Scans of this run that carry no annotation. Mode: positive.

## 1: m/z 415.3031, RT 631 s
strong (>30%): 415.3013 312.2740
medium (5-30%): 150.0603 115.0366 116.0185 99.0317 255.2900 413.3835 266.2558 352.9931 341.9230 392.7909 413.3089 398.2738 131.0840 298.0765 313.2809 278.2683 281.1338 252.9749 315.9251 333.9618

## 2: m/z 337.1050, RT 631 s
strong (>30%): 337.1068
medium (5-30%): 335.2574 159.1146 315.8792 331.2079 200.9761 140.9788 299.0723 85.0267 209.0672 295.1925 291.0830 296.9017 95.0792 294.9042 313.6855 241.8972 189.0052 335.2189
weak (<5%): 331.8783 200.9127

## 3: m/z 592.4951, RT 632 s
strong (>30%): 592.4924
medium (5-30%): 298.3082 321.2037 175.1319 299.3165 233.1809 310.3198 316.3293 486.6891 184.0752 117.0914 137.1034 425.2556
weak (<5%): 113.0585 117.9887 520.2637 177.0351 346.8130 493.3951 101.0963 262.9360 359.0197

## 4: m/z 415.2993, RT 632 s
strong (>30%): 415.3039
medium (5-30%): 312.2898 130.0542 412.9691 360.2227 254.2901 313.2979 368.1610 162.0243 357.1776 313.2743 402.2625 248.9392 333.1611 291.0919 310.7410
weak (<5%): 149.0117 227.1744 321.8338 338.9308 253.2027 351.1785

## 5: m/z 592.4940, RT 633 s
strong (>30%): 592.4938 298.3131
medium (5-30%): 321.2036 310.3084 299.3193 453.3223 522.1200 589.4305 339.2889 146.1088 355.1654 311.0414 128.0455 140.0657 281.1081 564.1094 291.2192 459.3897 202.9663
weak (<5%): 152.0705 308.1854 372.8412

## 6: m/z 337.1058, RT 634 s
strong (>30%): 337.1046
medium (5-30%): 184.9915 335.3431 314.1293 158.9290 312.9178
weak (<5%): 311.8755 335.2643 332.9228

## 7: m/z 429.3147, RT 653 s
strong (>30%): 429.3169 326.2963
medium (5-30%): 327.3014 427.3026 268.2991 283.2542 162.0215 130.0526 199.0315
weak (<5%): 383.3061 426.7380 427.3803 280.2956 340.1460 381.2565 386.9866 115.9946 379.0047 127.0963 275.2783 412.2229 116.0507

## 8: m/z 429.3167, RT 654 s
strong (>30%): 429.3154
medium (5-30%): 326.2908 268.3019 327.3057
weak (<5%): 309.2585 427.3098 116.0552 426.8815 283.2396 427.5250 292.2854 425.5067 130.0488 280.2832 333.3252 259.1540 101.0377 412.2833 177.9425 337.1969 160.9066 238.8642

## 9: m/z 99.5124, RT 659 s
strong (>30%): 88.0032 97.0098

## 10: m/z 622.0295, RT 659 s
strong (>30%): 622.0284
medium (5-30%): 540.0062 619.3613 351.9586 233.1740
weak (<5%): 247.9337 393.9670 475.9972 329.9662 292.9184 311.9551 558.0089 274.9314 413.9807 391.9750 477.8261 414.8325 269.9362 353.2824 158.9532 317.7873 618.4238

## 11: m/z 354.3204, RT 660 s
strong (>30%): 354.3219 331.3041 313.2967
medium (5-30%): 75.0264 131.0904 77.0050 332.3101 147.0821 305.8138 211.0908 152.0784 93.0352 352.2603 331.2388 332.1899 85.0664 129.0778 310.3062 343.6835 95.0170 99.0653 117.0788

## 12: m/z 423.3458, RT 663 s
strong (>30%): 423.3456
medium (5-30%): 115.0414 400.8010 369.3522 182.9970 199.0323 179.1800 421.3063 227.0005 328.8203 402.2592 242.9858 161.9720 109.0980 228.9180 301.0440 389.1738 394.9656 268.2638 380.8247 117.9807 298.2366

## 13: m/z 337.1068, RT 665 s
strong (>30%): 337.1050
medium (5-30%): 263.8788 234.9471 115.0390 86.0969 335.2166 246.8354 335.1169 256.9401 294.8964 256.9125

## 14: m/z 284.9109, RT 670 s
strong (>30%): 228.8979 233.9025 116.9705 238.8823 97.0911 126.9712 262.8905 226.8976 249.8935 213.1350
medium (5-30%): 265.2497 232.0280 244.9777 246.9134 261.8960 81.0692 82.9424 219.0985 246.8715

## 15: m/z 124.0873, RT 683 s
strong (>30%): 124.0863
medium (5-30%): 80.0505

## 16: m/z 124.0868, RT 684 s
strong (>30%): 124.0866
medium (5-30%): 116.9716

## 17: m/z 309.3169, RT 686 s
strong (>30%): 309.3158 270.2823
medium (5-30%): 123.1192 271.2913 126.1388 85.0978 244.0918 218.8949 220.9062 287.1996 268.3004 95.0832 258.8575 139.9876 193.1037 286.0688 292.3185 214.8677 187.8631 140.8983 279.0458

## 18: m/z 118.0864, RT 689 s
strong (>30%): 118.0860
medium (5-30%): 94.9426

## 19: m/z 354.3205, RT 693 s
strong (>30%): 354.3198 331.3101 349.3127
medium (5-30%): 332.3091 117.0750 115.0405 147.0950 95.0184 249.0213 311.2777 293.2408 75.0225 219.2149 77.0061 113.0793 260.0347 85.1017 198.1819 315.3113 352.2205 99.0611 122.0712

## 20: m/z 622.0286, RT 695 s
strong (>30%): 622.0285
medium (5-30%): 87.0417 619.3645 539.9969
weak (<5%): 413.9824 291.9377 455.9796 558.0287 247.9348 218.1513 244.9368 212.9168 331.9489 351.9608 620.3964 202.9091 393.9704 475.9909 555.6498 108.0791 395.9396 572.8727

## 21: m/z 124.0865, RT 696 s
strong (>30%): 124.0856
medium (5-30%): 115.9624 112.9571

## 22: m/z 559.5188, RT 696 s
strong (>30%): 559.5198
weak (<5%): 210.2256 264.1899 417.1203 187.0224 156.0775 502.6537 537.3558 293.6978 429.2878 204.1555 521.3309 543.6412 556.8925 342.9857 515.3087 146.1010 305.8653 387.0025 556.3798 153.9940 400.7281

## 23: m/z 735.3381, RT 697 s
strong (>30%): 623.5009 653.8046 184.0730 654.3050 624.4966 624.5336 293.9643 85.0287 201.1644 97.0309 251.9627 735.3272
medium (5-30%): 360.0027 269.9752 217.9575 655.3145 215.9559 323.9795 199.9416 732.5310 145.0500 726.3157

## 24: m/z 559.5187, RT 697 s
strong (>30%): 559.5171
weak (<5%): 87.0457 536.3674 81.0308 511.2852 292.2936 201.0152 184.8968 308.0276 556.8992 527.3480 557.3833 120.0964 184.0740 385.0045 173.1339 482.3445 182.0355 295.1938 274.1535 421.7532 357.7101

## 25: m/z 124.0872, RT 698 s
strong (>30%): 124.0891
medium (5-30%): 115.9642 116.9692

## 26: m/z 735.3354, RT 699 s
strong (>30%): 653.8091 735.3317 623.5044 624.5150 184.0748 145.0492
medium (5-30%): 85.0272 623.4501 543.0853 654.8171 217.9543 655.3126 313.2732 697.4448 343.9788 655.8189 684.1023 269.9706 441.0576 293.9673 195.1275 154.9073

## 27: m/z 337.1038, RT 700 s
strong (>30%): 337.1034
medium (5-30%): 298.3091 324.1373 319.2486 198.1849 295.9118
weak (<5%): 329.7909 300.7812 293.9313

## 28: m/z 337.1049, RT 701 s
strong (>30%): 337.1061
medium (5-30%): 221.2221 335.3101 256.1759 156.1382 294.9051 335.2722 109.1025 298.2495 308.9057 308.8622
weak (<5%): 257.0733 81.0639

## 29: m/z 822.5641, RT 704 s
strong (>30%): 184.0742
medium (5-30%): 804.5494 822.5688 805.5534 185.0792 818.6027 125.0000
weak (<5%): 819.6110 820.5377 558.0785 818.5412 779.8687 502.7375

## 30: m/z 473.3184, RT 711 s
strong (>30%): 473.3162 361.1949 249.0685 305.1322 417.2608
medium (5-30%): 471.3301 362.1952 173.0341 155.0018 184.0684 218.1598 403.6958 249.0366 250.0689
weak (<5%): 361.1094 137.0102 208.0833 428.2297 306.1165 385.8134 471.2893 366.8311

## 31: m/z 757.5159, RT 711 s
strong (>30%): 757.5215
medium (5-30%): 184.0730 755.0371 755.5429
weak (<5%): 563.3685 601.5153 117.0900 186.1307 597.4819 184.0213 302.2079 317.2577 229.1248 750.2744 643.4756 734.8541 755.4742 87.0425 404.1868 574.4936 738.5390 81.0285

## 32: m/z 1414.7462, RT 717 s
strong (>30%): 625.5204 1414.7556 626.5242 844.5479
medium (5-30%): 845.5594 220.0351 339.2870 627.5281 250.0492 1090.6451 928.5869 623.5016 1234.6968 1397.7386 1252.6793 911.5889 203.1794 152.0715 1396.7273 628.5361 790.2079 304.0811

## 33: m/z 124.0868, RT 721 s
strong (>30%): 124.0854
medium (5-30%): 116.9697
weak (<5%): 80.0487

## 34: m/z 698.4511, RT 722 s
strong (>30%): 698.4535
medium (5-30%): 695.9744 696.4786 87.0429
weak (<5%): 675.4580 200.1242 457.2862 316.2159 675.9837 203.1277 215.1482 519.2032 184.8888 341.1964 229.1190 629.6967 635.0209 261.1690 211.0894 488.5188 680.5290 273.6954

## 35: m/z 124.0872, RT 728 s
strong (>30%): 124.0870
weak (<5%): 116.9746

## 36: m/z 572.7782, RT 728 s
strong (>30%): 522.0534 359.9933 287.9784 361.9981 199.1500 572.7798 201.1609 491.7490 269.9704 147.1165 137.1371 418.6744 492.7380 493.2486
medium (5-30%): 325.9904 190.9176 272.9735 311.9824 393.2463 311.2410 410.7337 432.7281

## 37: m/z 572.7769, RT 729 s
strong (>30%): 269.9675 522.0530 360.0006 445.1599 131.0839 491.7522 287.9785 524.0504 537.4373 492.7507 311.2355 341.9940 208.0063 408.6596 410.7307 95.0872 214.1683 171.9884 189.9998 493.2548 313.2743 123.1176

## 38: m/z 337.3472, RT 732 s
strong (>30%): 337.3478
medium (5-30%): 97.0999 127.1502 298.3047 85.0954 244.8971 319.3323 125.0617 81.0679 169.9918 109.1026 123.1166 334.9940 272.9192 266.8172 267.2747
weak (<5%): 270.3182 299.3061 184.0642 322.3181

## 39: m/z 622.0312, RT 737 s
strong (>30%): 622.0302
medium (5-30%): 619.3615 539.9990 247.9340
weak (<5%): 573.3589 87.0429 311.9421 393.9772 265.9416 291.9384 288.9641 117.0905 245.9429 619.4564 477.9950 620.3690 285.8067 147.1212 528.7226 391.9744 517.0259 245.9938

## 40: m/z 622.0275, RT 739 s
strong (>30%): 622.0285
medium (5-30%): 619.3671 620.3668 233.1720 476.0019 477.9969 455.9886 558.0198
weak (<5%): 339.9116 228.9109 287.9345 351.9764 321.2507 377.1893 598.9918 406.1843 272.9327 214.1985 603.7819 332.9496 377.2531 515.3378

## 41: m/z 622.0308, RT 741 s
strong (>30%): 622.0284
medium (5-30%): 619.3591 477.9896 540.0117 245.9450 292.9280
weak (<5%): 618.9078 558.0100 117.0927 244.9270 620.3412 160.1081 393.9696 274.9376 392.0028 218.9807 287.9363 289.9446 413.9690 101.0914 619.5046 249.1595

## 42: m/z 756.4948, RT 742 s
strong (>30%): 756.4966
medium (5-30%): 754.5214 184.0736 754.0123 337.1046 753.5248 733.9902
weak (<5%): 621.4891 87.0440 733.5015 754.4407 752.5187 81.0282 325.2244 638.8178 330.2274 119.0878 734.4951 121.0999 704.9704 314.2941 197.1134

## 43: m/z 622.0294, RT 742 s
strong (>30%): 622.0297
medium (5-30%): 619.3672 620.3740 540.0104 393.9671 269.9369
weak (<5%): 415.9755 309.3232 87.0419 574.3554 309.9482 245.9375 618.4109 274.9358 205.9718 258.1592 168.0033 172.0130 265.9440 234.9548 620.1852 185.9583

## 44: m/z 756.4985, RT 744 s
strong (>30%): 756.4927
medium (5-30%): 754.5171 754.0125 184.0741 87.0441 733.9985 733.4823
weak (<5%): 203.1273 735.0078 621.4838 734.4995 337.1130 81.0312 752.5276 338.1113 125.0013 229.1451 255.1434 79.0538 707.4528 411.9293 704.4713

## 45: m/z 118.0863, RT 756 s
strong (>30%): 118.0869
medium (5-30%): 104.9421

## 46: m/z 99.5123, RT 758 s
strong (>30%): 74.9405 88.0062 88.9966 97.0043

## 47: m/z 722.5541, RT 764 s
strong (>30%): 722.5532
weak (<5%): 87.0450 184.0756 538.5336 81.0332 467.8077 542.4860 557.5282 719.4767 560.5029 720.4633 681.4317 556.5261 640.1659 389.2843 712.3554 100.0866 409.7710 533.3403 685.4515 363.7631 230.1443

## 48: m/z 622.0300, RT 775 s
strong (>30%): 622.0300 619.3694
medium (5-30%): 573.3619 558.0215 620.3710 393.9651 540.0126
weak (<5%): 618.8994 284.8231 429.2795 488.7401 99.0802 394.9868 502.3533 618.4092 135.0076 268.9403 475.9993 477.9909 515.3209 110.1100 349.2451

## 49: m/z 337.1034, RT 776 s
strong (>30%): 337.1028
medium (5-30%): 254.8751 319.2325 328.8737 233.1125 237.0685 142.1222 164.9325 82.0613 170.8678 274.9906 335.1512 162.9112 270.9662 272.8747 289.0902 335.1841 321.3128 80.9471 223.2283

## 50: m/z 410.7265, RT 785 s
strong (>30%): 245.0168 240.2478 215.0200 81.0716 93.0769 215.9608 228.9438 310.9832 185.0307 385.1596 184.8892 209.0195 166.9965 79.0545 191.0324 273.0784 389.7100 128.9789 236.0345 336.9899 217.0295 250.0400

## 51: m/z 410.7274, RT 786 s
strong (>30%): 85.1011 83.0876 109.1012 213.9398 215.0165 229.9496 385.1633 271.9869 239.2366 205.0316 215.9522 79.0540 131.0876 387.1725 169.0196 156.0073 95.0847 233.9658 271.0903 155.0105 227.0189 299.1050

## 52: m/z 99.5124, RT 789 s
strong (>30%): 97.0094
medium (5-30%): 88.0004 88.9999 74.9408 92.9497 98.0018

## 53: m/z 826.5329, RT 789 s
strong (>30%): 826.5319 643.4721 184.0730
medium (5-30%): 767.4580 644.4749 768.4750 621.4734 146.9816 823.5637 823.4350 824.4556 645.4877 824.5583 86.0979 769.4659 808.5757
weak (<5%): 623.4921 418.0882 252.1206 822.4298 361.0197 172.9900

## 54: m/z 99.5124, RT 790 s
strong (>30%): 89.0043 97.0069 98.0067 76.9333
medium (5-30%): 97.0479

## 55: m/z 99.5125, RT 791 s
strong (>30%): 97.0113 88.0045 98.0079
medium (5-30%): 89.0054

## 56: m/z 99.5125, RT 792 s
strong (>30%): 97.0102 88.0054 98.0025
medium (5-30%): 96.9907 96.0153 96.9487

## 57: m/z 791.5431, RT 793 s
strong (>30%): 649.5203 650.5246
medium (5-30%): 791.5464 787.5076 788.5091 623.5079 651.5291 624.5080 646.4839 649.4327 184.0740
weak (<5%): 354.2777 339.2922 131.0849 164.0097 650.4601 81.0686 625.5070 647.4934 185.1340 652.5298 744.4664

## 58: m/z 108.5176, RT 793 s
strong (>30%): 97.0133 98.0105 88.0000 106.0145 92.9480

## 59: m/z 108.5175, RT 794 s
strong (>30%): 98.0140
medium (5-30%): 100.0109 88.0032 96.0356 89.0064 97.0097 98.9158

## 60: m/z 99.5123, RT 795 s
strong (>30%): 97.0092 88.0048
medium (5-30%): 98.0076 89.0076 78.9989 74.9367
weak (<5%): 94.9419 92.9468

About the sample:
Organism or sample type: Mus musculus
Acquired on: maXis
Study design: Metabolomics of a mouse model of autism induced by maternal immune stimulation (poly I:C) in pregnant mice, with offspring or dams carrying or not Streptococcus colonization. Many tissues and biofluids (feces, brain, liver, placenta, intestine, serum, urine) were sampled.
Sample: treatment: saline, no Streptococcus; material: fetal liver
Study: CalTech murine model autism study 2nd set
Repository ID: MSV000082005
